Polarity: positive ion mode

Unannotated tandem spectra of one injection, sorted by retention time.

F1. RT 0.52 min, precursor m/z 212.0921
peaks = {87.044: 7, 106.995: 6, 125.022: 5, 126.054: 9, 130.055: 7, 133.084: 14, 149.110: 5, 176.022: 6, 195.122: 100, 212.093: 41}

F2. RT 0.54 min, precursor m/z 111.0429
peaks = {79.995: 8, 87.000: 8, 105.016: 8, 111.042: 100}

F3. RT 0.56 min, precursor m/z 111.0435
peaks = {77.996: 6, 87.004: 11, 98.949: 6, 111.041: 100}

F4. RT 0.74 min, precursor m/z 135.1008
peaks = {89.058: 95, 106.028: 7, 117.088: 36, 135.099: 100}

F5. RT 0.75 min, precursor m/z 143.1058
peaks = {85.063: 24, 90.947: 5, 98.099: 6, 107.082: 19, 120.061: 4, 124.083: 4, 125.095: 79, 126.102: 4, 127.037: 4, 143.106: 100}

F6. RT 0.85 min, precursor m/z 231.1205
peaks = {84.044: 13, 86.096: 14, 109.033: 8, 133.105: 8, 139.079: 8, 165.071: 10, 167.100: 8, 180.080: 14, 195.096: 8, 231.121: 100}

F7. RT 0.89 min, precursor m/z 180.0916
peaks = {91.029: 14, 109.040: 11, 111.969: 9, 120.045: 8, 124.997: 13, 125.103: 8, 145.055: 8, 162.083: 19, 171.087: 100, 180.088: 78}

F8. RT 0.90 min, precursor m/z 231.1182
peaks = {84.042: 8, 86.094: 16, 87.097: 11, 118.080: 9, 143.122: 8, 168.076: 16, 179.120: 8, 184.125: 8, 189.074: 8, 231.121: 100}

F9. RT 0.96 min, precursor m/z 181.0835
peaks = {89.938: 9, 121.057: 10, 125.050: 11, 137.053: 8, 141.958: 15, 143.995: 11, 159.965: 9, 162.075: 15, 165.096: 17, 181.081: 100}

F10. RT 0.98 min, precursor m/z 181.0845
peaks = {95.046: 5, 96.994: 5, 130.069: 6, 138.056: 7, 141.949: 5, 142.023: 7, 159.961: 9, 165.036: 5, 167.041: 10, 181.083: 100}

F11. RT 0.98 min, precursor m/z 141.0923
peaks = {81.065: 5, 89.939: 6, 97.063: 100, 100.037: 10, 113.094: 7, 117.040: 5, 122.042: 6, 123.080: 16, 127.049: 7, 141.090: 46}

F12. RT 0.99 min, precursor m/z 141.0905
peaks = {81.066: 8, 97.063: 100, 112.076: 5, 113.092: 6, 114.092: 5, 118.049: 9, 123.083: 12, 125.095: 6, 127.051: 5, 141.089: 52}

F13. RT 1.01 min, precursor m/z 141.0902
peaks = {81.068: 11, 97.063: 100, 99.094: 6, 107.087: 5, 109.041: 6, 113.094: 11, 123.077: 13, 125.022: 6, 125.041: 9, 141.093: 52}

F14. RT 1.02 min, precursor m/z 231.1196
peaks = {95.045: 6, 113.031: 6, 114.089: 6, 130.125: 7, 144.953: 8, 145.086: 8, 151.031: 7, 163.054: 7, 179.078: 6, 231.119: 100}

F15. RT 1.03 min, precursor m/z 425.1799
peaks = {139.039: 41, 140.043: 10, 199.074: 10, 207.101: 11, 225.114: 11, 265.142: 12, 291.084: 65, 292.083: 11, 340.090: 11, 425.179: 100}

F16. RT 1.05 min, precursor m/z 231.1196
peaks = {123.034: 6, 127.079: 5, 167.104: 6, 169.010: 5, 185.165: 6, 197.070: 5, 197.118: 5, 198.088: 5, 204.065: 8, 231.120: 100}

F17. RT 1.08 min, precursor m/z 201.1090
peaks = {93.054: 32, 97.063: 17, 123.078: 16, 125.061: 20, 154.083: 17, 155.112: 21, 167.028: 25, 182.083: 20, 183.103: 19, 201.108: 100}

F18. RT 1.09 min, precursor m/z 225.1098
peaks = {103.074: 5, 136.070: 6, 141.959: 5, 167.104: 5, 185.986: 7, 192.126: 7, 194.021: 6, 207.135: 6, 209.140: 6, 225.109: 100}

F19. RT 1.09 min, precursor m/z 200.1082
peaks = {110.105: 15, 114.980: 12, 125.010: 14, 140.044: 15, 155.075: 11, 163.073: 10, 165.086: 14, 181.090: 13, 192.050: 11, 200.105: 100}

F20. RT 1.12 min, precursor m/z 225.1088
peaks = {91.055: 5, 105.069: 4, 113.963: 4, 122.073: 4, 139.075: 8, 165.125: 4, 182.083: 8, 207.105: 7, 212.047: 6, 225.109: 100}

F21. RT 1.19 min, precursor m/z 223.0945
peaks = {121.038: 13, 123.078: 11, 129.101: 12, 130.047: 11, 137.059: 15, 162.093: 13, 177.085: 13, 204.043: 15, 217.007: 12, 223.093: 100}

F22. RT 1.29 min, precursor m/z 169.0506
peaks = {105.032: 5, 105.068: 4, 109.026: 10, 111.045: 6, 125.058: 4, 126.028: 7, 141.056: 35, 150.097: 5, 151.074: 9, 169.049: 100}

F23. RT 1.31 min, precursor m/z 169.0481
peaks = {99.001: 8, 123.078: 15, 126.024: 13, 126.050: 8, 126.097: 16, 141.054: 48, 146.993: 9, 150.056: 12, 151.074: 14, 169.048: 100}

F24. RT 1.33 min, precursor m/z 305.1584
peaks = {123.035: 15, 137.055: 21, 160.137: 8, 217.123: 8, 235.071: 9, 237.035: 9, 263.054: 8, 303.074: 11, 303.150: 14, 305.155: 100}

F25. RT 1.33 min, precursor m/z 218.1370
peaks = {95.080: 8, 118.920: 9, 137.093: 16, 145.082: 10, 155.106: 12, 167.108: 13, 183.101: 100, 184.005: 8, 184.108: 15, 201.114: 19}

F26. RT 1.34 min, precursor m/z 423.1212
peaks = {123.047: 20, 139.037: 40, 147.044: 14, 158.980: 11, 165.057: 16, 223.095: 100, 225.109: 63, 226.115: 10, 291.088: 50, 303.089: 12}

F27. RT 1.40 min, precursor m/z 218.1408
peaks = {127.074: 7, 137.094: 11, 144.080: 17, 155.107: 8, 165.092: 8, 167.111: 6, 183.102: 100, 183.134: 7, 184.106: 13, 201.127: 5}

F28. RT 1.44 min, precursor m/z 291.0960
peaks = {123.044: 25, 139.038: 100, 140.042: 6, 151.039: 7, 165.056: 16, 199.073: 7, 207.064: 11, 249.070: 10, 250.075: 9, 289.126: 8}

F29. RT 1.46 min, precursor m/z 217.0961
peaks = {99.045: 18, 123.081: 10, 141.051: 12, 144.080: 53, 145.083: 12, 147.083: 12, 165.093: 21, 170.160: 11, 181.092: 15, 183.100: 100}

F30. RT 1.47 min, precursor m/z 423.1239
peaks = {123.042: 25, 139.037: 74, 165.056: 33, 169.047: 10, 189.055: 11, 223.092: 69, 225.107: 27, 273.078: 11, 291.088: 100, 292.098: 19}

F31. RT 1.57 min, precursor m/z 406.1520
peaks = {104.067: 19, 139.055: 8, 165.055: 10, 207.063: 11, 223.094: 13, 252.077: 8, 268.080: 10, 303.010: 8, 303.083: 100, 304.086: 20}

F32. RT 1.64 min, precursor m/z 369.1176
peaks = {122.060: 7, 169.048: 10, 217.030: 7, 261.065: 7, 277.092: 7, 321.115: 9, 341.238: 6, 367.135: 9, 367.201: 11, 369.115: 100}

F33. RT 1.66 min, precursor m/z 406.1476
peaks = {104.071: 12, 151.040: 29, 163.032: 6, 165.052: 10, 208.097: 7, 303.050: 7, 303.087: 100, 304.093: 26, 305.100: 7, 371.201: 6}

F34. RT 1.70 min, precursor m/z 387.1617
peaks = {86.097: 8, 132.111: 9, 177.052: 9, 188.130: 9, 192.985: 8, 214.119: 8, 240.100: 12, 377.187: 8, 385.092: 9, 387.161: 100}

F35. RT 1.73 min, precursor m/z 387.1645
peaks = {174.988: 10, 185.062: 7, 189.167: 6, 193.002: 8, 230.126: 9, 254.149: 25, 267.899: 6, 356.669: 7, 385.165: 6, 387.163: 100}

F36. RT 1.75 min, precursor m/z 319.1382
peaks = {116.071: 6, 159.075: 10, 180.051: 5, 187.101: 8, 192.039: 5, 200.104: 12, 221.079: 8, 261.130: 12, 303.135: 5, 319.136: 100}

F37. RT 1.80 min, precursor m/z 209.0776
peaks = {95.051: 100, 99.037: 94, 135.069: 76, 139.044: 97, 142.966: 79, 151.078: 97, 153.055: 79, 169.122: 97, 175.039: 73, 177.059: 73}

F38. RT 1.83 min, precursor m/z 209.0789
peaks = {99.042: 10, 139.072: 6, 150.065: 7, 153.105: 7, 163.038: 10, 168.959: 6, 176.107: 6, 181.086: 11, 194.057: 9, 209.080: 100}

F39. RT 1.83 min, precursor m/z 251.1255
peaks = {83.082: 4, 86.095: 6, 105.073: 4, 126.969: 4, 131.088: 4, 135.046: 5, 155.000: 4, 156.095: 4, 212.087: 5, 251.126: 100}

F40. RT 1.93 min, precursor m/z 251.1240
peaks = {105.032: 3, 158.997: 4, 161.128: 4, 167.098: 3, 191.067: 3, 194.056: 3, 225.052: 4, 227.061: 3, 234.125: 3, 251.125: 100}

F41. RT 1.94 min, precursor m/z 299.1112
peaks = {157.016: 12, 174.087: 12, 182.061: 12, 185.081: 13, 194.056: 19, 223.058: 14, 251.091: 11, 259.063: 42, 268.074: 100, 277.078: 23}

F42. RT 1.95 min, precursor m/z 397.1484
peaks = {155.071: 14, 167.070: 14, 209.086: 10, 231.089: 11, 247.941: 11, 337.166: 9, 395.132: 12, 395.160: 10, 395.385: 9, 397.144: 100}

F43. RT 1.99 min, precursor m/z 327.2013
peaks = {89.058: 100, 107.047: 14, 133.085: 42, 149.099: 12, 167.078: 12, 177.112: 88, 267.173: 16, 270.069: 10, 325.162: 20, 327.203: 56}

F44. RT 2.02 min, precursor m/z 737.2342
peaks = {185.081: 16, 259.066: 8, 445.097: 7, 453.137: 10, 498.150: 100, 498.651: 50, 499.155: 12, 501.159: 12, 517.132: 9, 737.238: 6}

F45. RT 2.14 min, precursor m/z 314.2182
peaks = {89.057: 50, 133.085: 45, 141.092: 16, 158.094: 7, 177.113: 15, 193.087: 12, 195.123: 15, 239.150: 9, 297.190: 100, 298.196: 15}

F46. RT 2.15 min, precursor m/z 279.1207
peaks = {83.045: 4, 98.964: 4, 130.047: 4, 167.079: 4, 189.094: 4, 193.071: 4, 202.121: 4, 207.091: 4, 237.123: 5, 279.120: 100}

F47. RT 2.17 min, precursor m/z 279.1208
peaks = {89.058: 4, 94.065: 5, 103.049: 5, 161.003: 4, 178.161: 6, 182.096: 5, 222.083: 4, 225.153: 9, 243.125: 7, 279.121: 100}

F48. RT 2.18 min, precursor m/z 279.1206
peaks = {84.080: 7, 87.042: 9, 143.110: 10, 213.099: 10, 223.053: 9, 236.095: 9, 243.124: 12, 243.158: 9, 253.017: 8, 279.121: 100}

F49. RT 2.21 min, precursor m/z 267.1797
peaks = {89.061: 100, 147.102: 61, 148.046: 31, 157.096: 44, 162.162: 35, 173.093: 34, 205.053: 31, 209.113: 59, 243.025: 40, 249.104: 41}

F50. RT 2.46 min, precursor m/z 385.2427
peaks = {87.043: 18, 89.058: 65, 133.085: 100, 177.113: 47, 254.147: 19, 327.201: 14, 367.234: 11, 383.177: 15, 383.205: 23, 385.237: 51}

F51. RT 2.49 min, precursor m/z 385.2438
peaks = {85.061: 13, 89.057: 49, 101.057: 14, 133.084: 100, 177.111: 61, 191.126: 15, 215.076: 12, 221.140: 17, 383.202: 72, 385.239: 54}

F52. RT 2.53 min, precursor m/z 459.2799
peaks = {87.041: 7, 89.058: 94, 133.085: 100, 134.086: 7, 177.115: 61, 221.141: 9, 265.165: 9, 309.189: 11, 415.261: 9, 459.285: 92}

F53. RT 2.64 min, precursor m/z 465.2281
peaks = {138.087: 5, 153.129: 6, 177.052: 5, 259.130: 4, 299.133: 6, 367.139: 5, 407.224: 9, 429.236: 4, 463.268: 11, 465.229: 100}

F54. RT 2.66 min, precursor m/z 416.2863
peaks = {89.058: 23, 103.071: 8, 131.073: 9, 133.085: 41, 147.100: 14, 177.113: 21, 235.153: 10, 341.219: 20, 399.258: 100, 400.263: 20}

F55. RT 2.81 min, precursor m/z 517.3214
peaks = {89.057: 86, 133.086: 100, 137.058: 18, 177.113: 65, 221.140: 46, 267.157: 29, 323.208: 18, 515.191: 78, 515.247: 19, 517.324: 55}

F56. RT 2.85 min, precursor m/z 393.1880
peaks = {123.046: 1, 137.092: 1, 181.044: 1, 191.140: 1, 236.134: 1, 264.139: 1, 390.681: 3, 391.170: 1, 391.228: 16, 393.189: 100}

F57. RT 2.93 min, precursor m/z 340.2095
peaks = {89.058: 86, 90.062: 13, 102.065: 26, 124.080: 22, 133.085: 100, 146.093: 10, 155.099: 48, 177.113: 56, 199.125: 13, 221.139: 14}

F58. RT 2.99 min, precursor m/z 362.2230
peaks = {80.052: 20, 89.058: 100, 102.067: 25, 111.072: 8, 124.080: 24, 133.085: 84, 146.094: 12, 155.099: 42, 177.112: 51, 221.140: 10}

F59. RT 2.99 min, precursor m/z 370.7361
peaks = {89.058: 100, 102.066: 21, 133.085: 97, 144.075: 14, 155.098: 34, 166.091: 13, 177.112: 63, 188.108: 12, 199.126: 29, 221.139: 29}

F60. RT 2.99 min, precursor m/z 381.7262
peaks = {89.058: 100, 133.085: 64, 144.076: 29, 166.090: 37, 177.116: 17, 188.104: 50, 232.126: 22, 362.222: 15, 362.721: 32, 373.212: 24}

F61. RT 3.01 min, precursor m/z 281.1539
peaks = {107.048: 100, 108.052: 8, 133.064: 54, 147.079: 31, 158.999: 8, 161.096: 19, 187.111: 47, 259.088: 10, 268.096: 37, 281.151: 50}

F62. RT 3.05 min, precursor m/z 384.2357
peaks = {80.052: 13, 89.058: 87, 102.067: 19, 124.080: 19, 133.085: 100, 146.095: 15, 155.100: 42, 177.112: 64, 199.124: 19, 221.139: 26}

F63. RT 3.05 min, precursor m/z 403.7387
peaks = {89.058: 94, 133.085: 100, 144.075: 34, 166.089: 55, 177.112: 74, 188.104: 53, 221.138: 38, 232.129: 46, 384.237: 56, 395.225: 48}

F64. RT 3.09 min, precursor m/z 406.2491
peaks = {80.053: 14, 89.058: 74, 102.067: 16, 124.081: 15, 133.085: 100, 146.093: 10, 155.099: 32, 177.113: 61, 199.126: 14, 221.139: 19}

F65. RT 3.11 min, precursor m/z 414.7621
peaks = {89.058: 80, 133.085: 100, 144.076: 18, 155.100: 30, 166.090: 16, 177.112: 60, 188.103: 14, 199.127: 33, 221.140: 46, 406.249: 19}

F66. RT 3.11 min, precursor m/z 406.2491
peaks = {80.053: 15, 87.043: 14, 89.058: 100, 102.066: 33, 124.078: 19, 133.086: 100, 155.100: 37, 177.111: 56, 199.126: 13, 265.162: 11}

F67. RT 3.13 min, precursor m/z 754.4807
peaks = {87.042: 2, 89.058: 5, 133.085: 9, 177.114: 4, 337.201: 3, 353.221: 3, 367.208: 3, 737.453: 15, 738.458: 5, 754.480: 100}

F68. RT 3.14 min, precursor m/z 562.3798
peaks = {89.057: 32, 101.058: 13, 133.085: 26, 147.100: 12, 181.052: 16, 235.153: 13, 249.172: 11, 545.351: 42, 546.353: 11, 562.376: 100}

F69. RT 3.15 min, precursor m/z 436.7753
peaks = {89.058: 86, 102.065: 10, 124.080: 11, 133.085: 100, 155.099: 22, 166.090: 19, 177.112: 67, 188.102: 14, 199.126: 34, 221.140: 41}

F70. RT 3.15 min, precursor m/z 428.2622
peaks = {89.058: 90, 102.066: 20, 124.078: 13, 133.085: 100, 146.094: 12, 155.099: 46, 168.105: 7, 177.113: 78, 199.125: 18, 221.139: 19}

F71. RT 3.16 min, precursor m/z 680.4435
peaks = {89.058: 11, 133.084: 13, 177.111: 7, 221.132: 2, 335.193: 3, 367.210: 4, 403.134: 2, 663.414: 19, 664.417: 7, 680.443: 100}

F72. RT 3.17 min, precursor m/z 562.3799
peaks = {89.058: 15, 103.074: 9, 133.085: 34, 147.098: 8, 177.109: 8, 335.186: 12, 371.224: 8, 545.355: 45, 546.362: 11, 562.380: 100}

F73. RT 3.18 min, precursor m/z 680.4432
peaks = {87.042: 3, 89.059: 10, 133.085: 11, 134.087: 2, 177.113: 8, 335.178: 2, 367.204: 4, 663.412: 22, 664.420: 7, 680.444: 100}

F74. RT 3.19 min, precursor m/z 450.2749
peaks = {80.052: 12, 89.058: 99, 102.067: 18, 124.079: 24, 133.085: 100, 146.094: 12, 155.098: 65, 177.112: 76, 199.126: 23, 221.138: 22}

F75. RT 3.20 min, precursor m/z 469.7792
peaks = {89.059: 90, 133.085: 100, 166.091: 36, 177.113: 51, 188.105: 26, 210.117: 33, 221.138: 30, 232.129: 31, 450.272: 28, 461.265: 41}

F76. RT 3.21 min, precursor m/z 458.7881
peaks = {89.058: 63, 133.085: 100, 144.076: 15, 155.099: 25, 166.090: 13, 177.112: 76, 199.126: 27, 221.139: 37, 265.165: 24, 457.148: 15}

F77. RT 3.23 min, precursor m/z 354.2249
peaks = {80.053: 19, 89.056: 91, 102.067: 62, 133.085: 100, 155.099: 42, 167.068: 20, 177.113: 49, 191.130: 21, 352.179: 22, 352.216: 46}

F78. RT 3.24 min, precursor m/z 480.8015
peaks = {89.058: 94, 133.085: 100, 144.077: 19, 155.099: 24, 166.091: 14, 177.113: 67, 188.103: 16, 199.125: 33, 221.138: 40, 243.151: 23}

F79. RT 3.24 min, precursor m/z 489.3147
peaks = {89.058: 86, 133.086: 100, 166.089: 29, 177.112: 61, 188.104: 29, 221.138: 30, 243.153: 24, 472.289: 36, 480.806: 40, 483.279: 41}

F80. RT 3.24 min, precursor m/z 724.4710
peaks = {87.041: 5, 89.057: 20, 133.084: 22, 177.110: 13, 351.211: 8, 367.212: 6, 393.236: 5, 707.448: 17, 708.454: 6, 724.469: 100}

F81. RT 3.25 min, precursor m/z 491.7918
peaks = {89.058: 100, 133.084: 72, 166.092: 52, 177.112: 59, 188.103: 42, 199.127: 29, 480.800: 31, 483.279: 47, 483.779: 30, 491.795: 32}

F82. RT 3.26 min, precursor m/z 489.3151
peaks = {87.041: 25, 89.058: 99, 133.085: 100, 166.088: 24, 177.112: 63, 221.140: 24, 265.163: 24, 480.805: 33, 481.302: 27, 483.273: 33}

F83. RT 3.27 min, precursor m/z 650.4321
peaks = {89.058: 8, 133.085: 19, 177.112: 9, 191.125: 4, 221.137: 4, 351.217: 7, 633.402: 21, 634.408: 7, 648.407: 4, 650.431: 100}

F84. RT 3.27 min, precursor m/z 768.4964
peaks = {87.041: 7, 89.057: 17, 133.084: 22, 177.114: 13, 309.202: 4, 351.217: 4, 693.422: 4, 751.476: 15, 752.480: 7, 768.494: 100}

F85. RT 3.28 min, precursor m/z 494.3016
peaks = {87.041: 8, 89.059: 67, 102.066: 16, 124.080: 14, 133.085: 100, 155.099: 43, 177.113: 69, 199.125: 29, 221.139: 26, 243.151: 9}

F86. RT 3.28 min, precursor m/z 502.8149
peaks = {89.058: 99, 133.085: 100, 144.077: 23, 155.098: 25, 166.090: 19, 177.113: 91, 188.102: 28, 199.126: 23, 221.137: 59, 243.151: 15}

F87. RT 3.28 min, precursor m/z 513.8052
peaks = {89.057: 89, 133.085: 100, 166.090: 31, 177.114: 59, 188.103: 35, 210.116: 31, 243.150: 30, 502.814: 38, 505.293: 77, 505.793: 39}

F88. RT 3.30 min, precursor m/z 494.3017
peaks = {89.058: 100, 102.067: 26, 124.081: 17, 131.069: 20, 133.085: 91, 155.100: 73, 177.112: 77, 199.126: 36, 221.139: 48, 243.149: 18}

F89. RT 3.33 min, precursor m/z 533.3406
peaks = {89.058: 100, 133.085: 90, 177.112: 71, 188.103: 42, 232.129: 37, 243.153: 38, 524.827: 65, 525.328: 47, 527.306: 93, 527.813: 34}

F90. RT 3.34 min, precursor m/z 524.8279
peaks = {89.058: 89, 133.085: 100, 166.091: 23, 177.113: 61, 181.049: 29, 188.104: 35, 199.128: 35, 221.139: 37, 265.161: 19, 523.289: 24}

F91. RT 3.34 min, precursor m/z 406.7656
peaks = {89.058: 89, 102.066: 26, 133.085: 100, 155.099: 19, 177.110: 38, 188.101: 22, 199.126: 17, 221.139: 36, 405.192: 22, 405.218: 33}

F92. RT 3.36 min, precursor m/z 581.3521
peaks = {89.058: 3, 137.060: 3, 167.066: 2, 184.071: 10, 337.165: 4, 578.333: 3, 579.276: 3, 579.338: 11, 579.401: 4, 581.348: 100}

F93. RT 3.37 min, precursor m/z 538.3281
peaks = {89.058: 61, 102.067: 14, 133.086: 100, 155.099: 53, 177.112: 80, 199.126: 30, 221.140: 34, 243.151: 19, 265.165: 17, 538.323: 13}

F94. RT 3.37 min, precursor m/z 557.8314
peaks = {89.058: 94, 133.085: 100, 177.111: 83, 221.140: 38, 254.143: 32, 546.837: 40, 547.342: 28, 549.320: 80, 549.814: 53, 557.830: 65}

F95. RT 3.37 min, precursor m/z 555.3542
peaks = {89.058: 53, 133.085: 85, 166.089: 32, 177.112: 100, 188.101: 29, 221.140: 65, 254.144: 31, 546.839: 48, 549.321: 95, 553.332: 57}

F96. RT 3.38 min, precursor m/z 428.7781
peaks = {87.042: 25, 89.059: 67, 133.085: 100, 144.076: 23, 155.100: 31, 177.112: 84, 191.128: 23, 221.140: 39, 250.157: 21, 427.222: 62}

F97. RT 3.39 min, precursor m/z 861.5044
peaks = {89.056: 2, 133.087: 6, 137.059: 2, 167.074: 2, 515.177: 2, 660.683: 2, 857.548: 5, 858.553: 3, 859.484: 3, 861.504: 100}

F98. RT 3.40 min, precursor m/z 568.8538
peaks = {89.058: 64, 133.085: 100, 144.080: 17, 177.112: 59, 184.074: 66, 199.127: 21, 221.139: 32, 243.153: 22, 265.167: 21, 567.306: 23}

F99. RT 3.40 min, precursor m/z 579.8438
peaks = {89.058: 83, 133.086: 68, 177.112: 57, 210.116: 36, 232.131: 35, 254.142: 33, 568.849: 59, 571.327: 61, 571.833: 38, 579.842: 100}

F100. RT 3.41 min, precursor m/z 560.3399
peaks = {87.043: 14, 89.057: 81, 102.066: 14, 133.085: 100, 155.098: 28, 177.113: 77, 199.124: 28, 221.138: 38, 243.153: 18, 265.165: 22}
